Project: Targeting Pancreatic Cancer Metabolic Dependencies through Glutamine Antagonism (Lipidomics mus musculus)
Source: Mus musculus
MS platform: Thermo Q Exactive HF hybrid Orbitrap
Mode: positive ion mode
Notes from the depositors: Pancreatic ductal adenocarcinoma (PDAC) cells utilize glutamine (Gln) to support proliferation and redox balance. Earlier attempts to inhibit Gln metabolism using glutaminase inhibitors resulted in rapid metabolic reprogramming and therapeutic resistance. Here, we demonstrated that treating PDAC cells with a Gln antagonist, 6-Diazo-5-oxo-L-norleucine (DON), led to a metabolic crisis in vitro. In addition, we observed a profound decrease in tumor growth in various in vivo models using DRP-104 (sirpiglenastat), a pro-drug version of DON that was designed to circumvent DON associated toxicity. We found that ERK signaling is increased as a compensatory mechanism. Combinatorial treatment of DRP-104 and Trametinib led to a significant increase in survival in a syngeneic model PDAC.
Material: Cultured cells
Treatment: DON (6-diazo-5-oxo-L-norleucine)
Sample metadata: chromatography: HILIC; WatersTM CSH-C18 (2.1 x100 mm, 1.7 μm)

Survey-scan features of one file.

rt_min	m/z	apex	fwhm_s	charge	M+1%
0.95	355.149	1.7e4	42	-	-
1.04	461.358	3.2e4	55	-	-
1.04	361.235	1.5e4	12	-	-
1.04	357.147	1.3e4	17	-	-
1.06	399.178	1.2e4	9	-	-
1.10	589.045	2.3e4	8	-	-
1.10	630.071	1.4e4	7	-	-
1.13	352.055	9.9e4	9	-	-
1.13	374.037	8.4e4	9	-	-
1.13	405.009	2.5e4	8	-	-
1.13	379.038	2.4e4	7	-	-
1.13	686.099	2.1e4	7	-	-
1.13	419.275	2.1e4	9	1	29
1.13	611.026	1.9e4	8	-	-
1.13	472.004	1.8e4	7	-	-
1.13	431.996	1.7e4	9	-	-
1.15	664.117	8.5e4	8	-	-
1.15	533.885	4.8e4	5	-	-
1.15	499.057	4.3e4	5	-	-
1.15	357.055	4.2e4	8	-	-
1.15	442.060	2.9e4	5	-	-
1.15	370.052	2.4e4	7	-	-
1.15	535.884	1.8e4	8	-	-
1.15	500.322	1.7e4	8	-	-
1.15	369.007	1.4e4	5	-	-
1.15	378.249	1.2e4	16	-	-
1.17	717.061	1.2e5	5	-	-
1.17	355.063	1.1e5	5	-	-
1.17	444.057	6.4e4	5	-	-
1.17	710.072	3.5e4	7	-	-
1.17	730.238	2.5e4	5	-	-
1.17	378.058	1.6e4	5	-	-
1.19	568.185	9.2e4	5	-	-
1.19	365.105	8.3e4	4	-	-
1.19	406.132	7.5e4	5	-	-
1.19	400.041	5.4e4	4	-	-
1.19	356.076	2.1e4	8	-	-
1.19	540.317	1.7e4	21	1	28
1.21	520.333	4.0e4	9	-	-
1.21	396.009	2.9e4	5	-	-
1.21	564.359	2.7e4	8	-	-
1.21	398.006	1.7e4	7	-	-
1.21	608.386	1.5e4	5	-	-
1.23	432.281	8.4e4	6	1	21
1.23	388.254	7.7e4	6	-	-
1.23	476.307	6.5e4	6	-	-
1.23	371.228	3.0e4	5	-	-
1.23	393.297	2.2e4	9	-	-
1.26	425.287	1.2e5	10	1	21
1.26	490.963	9.1e4	4	-	-
1.26	408.960	7.3e4	4	-	-
1.26	531.003	6.4e4	5	-	-
1.26	572.966	5.4e4	4	-	-
1.26	558.951	5.4e4	5	-	-
1.26	476.948	4.9e4	4	-	-
1.26	393.209	3.9e4	6	-	-
1.26	506.937	3.3e4	6	-	-
1.26	640.955	3.2e4	8	-	-
1.26	708.941	3.0e4	6	-	-
1.26	492.960	2.8e4	6	-	-
1.26	492.922	2.6e4	9	-	-
1.26	626.939	2.6e4	6	-	-
1.26	437.236	2.5e4	5	-	-
1.26	424.934	2.1e4	6	-	-
1.26	656.928	2.1e4	5	-	-
1.26	394.945	2.0e4	8	-	-
1.26	355.046	2.0e4	8	-	-
1.26	560.948	1.9e4	8	-	-
1.26	574.925	1.5e4	9	-	-
1.28	800.974	1.5e5	5	1	19
1.28	718.970	1.4e5	5	-	-
1.28	761.017	1.4e5	4	-	-
1.28	490.062	1.2e5	5	-	-
1.28	420.947	1.2e5	9	-	-
1.28	554.964	1.1e5	6	-	-
1.28	896.992	1.1e5	5	1	30
1.28	636.967	1.1e5	6	-	-
1.28	375.214	1.1e5	8	1	18
1.28	504.078	1.1e5	5	-	-
1.28	425.214	1.0e5	9	1	28
1.28	572.065	1.0e5	4	-	-
1.28	694.988	9.8e4	5	-	-
1.28	422.075	9.1e4	5	-	-
1.28	472.961	8.8e4	6	-	-
1.28	352.960	8.7e4	5	-	-
1.28	911.008	8.5e4	4	-	-
1.28	356.046	8.2e4	5	-	-
1.28	351.250	8.1e4	9	1	22
1.28	843.020	7.5e4	4	-	-
1.28	978.995	7.4e4	5	-	-
1.28	441.298	7.4e4	8	-	-
1.28	586.081	7.4e4	4	-	-
1.28	463.015	7.1e4	5	-	-
1.28	365.157	7.0e4	6	-	-
1.28	868.961	6.9e4	5	-	-
1.28	374.056	6.9e4	6	-	-
1.28	545.018	6.7e4	5	-	-
1.28	950.963	6.1e4	6	-	-
1.28	453.209	5.3e4	5	-	-
1.28	409.183	5.2e4	5	-	-
1.28	365.266	5.2e4	8	1	24
1.28	776.991	5.1e4	5	-	-
1.28	926.982	4.5e4	5	-	-
1.28	457.278	4.4e4	8	-	-
1.28	993.011	4.2e4	5	-	-
1.28	355.149	3.8e4	8	-	-
1.28	1046.983	3.6e4	5	-	-
1.28	408.059	3.5e4	5	-	-
1.28	613.006	3.3e4	6	-	-
1.28	353.157	3.3e4	8	-	-
1.28	668.085	3.2e4	4	-	-
1.28	421.329	3.1e4	8	-	-
1.28	1032.967	2.9e4	5	-	-
1.28	790.945	2.7e4	6	-	-
1.28	627.022	2.7e4	5	-	-
1.28	478.989	2.6e4	6	-	-
1.28	506.037	2.6e4	5	-	-
1.28	497.236	2.5e4	5	-	-
1.28	390.958	2.4e4	5	-	-
1.28	413.160	2.4e4	9	-	-
1.28	546.977	2.2e4	6	-	-
1.28	448.016	2.1e4	6	-	-
1.28	397.160	1.9e4	6	-	-
1.28	437.303	1.9e4	10	-	-
1.28	478.026	1.9e4	5	-	-
1.28	361.126	1.8e4	8	-	-
1.28	405.246	1.8e4	10	-	-
1.28	548.916	1.8e4	9	-	-
1.28	508.991	1.8e4	8	-	-
1.28	542.019	1.7e4	6	-	-
1.28	540.948	1.5e4	6	-	-
1.28	642.996	1.5e4	5	-	-
1.28	788.916	1.4e4	5	-	-
1.28	457.350	1.4e4	26	-	-
1.30	584.953	1.6e5	5	1	13
1.30	666.957	1.5e5	6	-	-
1.30	748.960	1.4e5	5	1	15
1.30	762.976	1.2e5	5	1	14
1.30	830.963	1.0e5	5	-	-
1.30	882.976	9.1e4	5	1	23
1.30	464.952	9.1e4	5	-	-
1.30	532.940	8.6e4	6	-	-
1.30	816.947	8.4e4	6	-	-
1.30	734.944	8.1e4	5	-	-
1.30	844.979	8.0e4	5	-	-
1.30	652.941	7.4e4	5	-	-
1.30	964.979	7.4e4	5	-	-
1.30	450.937	7.0e4	5	-	-
1.30	912.966	6.9e4	5	-	-
1.30	546.956	6.6e4	5	-	-
1.30	786.958	6.6e4	5	-	-
1.30	898.950	6.4e4	6	-	-
1.30	614.943	5.7e4	5	-	-
1.30	884.935	5.5e4	5	-	-
1.30	570.938	5.4e4	5	-	-
1.30	980.953	5.3e4	5	-	-
1.30	488.935	5.0e4	6	-	-
1.30	382.949	5.0e4	5	-	-
1.30	696.946	4.9e4	5	-	-
1.30	704.955	4.7e4	5	-	-
1.30	600.927	4.7e4	6	-	-
1.30	518.924	4.4e4	6	-	-
1.30	441.261	4.4e4	9	-	-
1.30	802.932	4.3e4	6	-	-
1.30	622.952	4.2e4	6	-	-
1.30	682.931	4.1e4	6	-	-
1.30	764.934	4.1e4	5	-	-
1.30	411.163	3.9e4	12	-	-
1.30	994.969	3.9e4	5	-	-
1.30	846.938	3.7e4	5	-	-
1.30	914.925	3.5e4	5	-	-
1.30	832.921	3.1e4	6	-	-
1.30	405.186	3.1e4	6	-	-
1.30	473.251	2.9e4	8	-	-
1.30	936.948	2.7e4	5	-	-
1.30	1048.940	2.4e4	5	-	-
1.30	720.928	2.4e4	5	-	-
1.30	427.136	2.3e4	10	-	-
1.30	1076.971	2.2e4	5	-	-
1.30	668.915	2.1e4	6	-	-
1.30	928.939	2.0e4	5	-	-
1.30	772.942	1.8e4	5	-	-
1.30	381.240	1.7e4	8	-	-
1.30	492.933	1.5e4	8	-	-
1.30	710.962	1.5e4	5	-	-
1.30	413.266	1.5e4	10	-	-
1.30	426.988	1.4e4	15	-	-
1.32	360.958	1.3e4	13	-	-
1.32	450.061	1.2e4	31	-	-
1.34	441.189	6.0e4	12	1	22
1.34	453.167	2.4e4	12	-	-
1.34	356.228	1.4e4	5	-	-
1.34	561.246	1.3e4	7	-	-
1.34	517.982	1.2e4	7	-	-
1.36	399.178	1.3e5	12	1	20
1.36	365.193	1.2e5	5	-	-
1.36	381.167	9.0e4	5	-	-
1.36	512.416	2.2e4	12	-	-
1.36	427.068	1.8e4	12	-	-
1.36	457.270	1.7e4	10	-	-
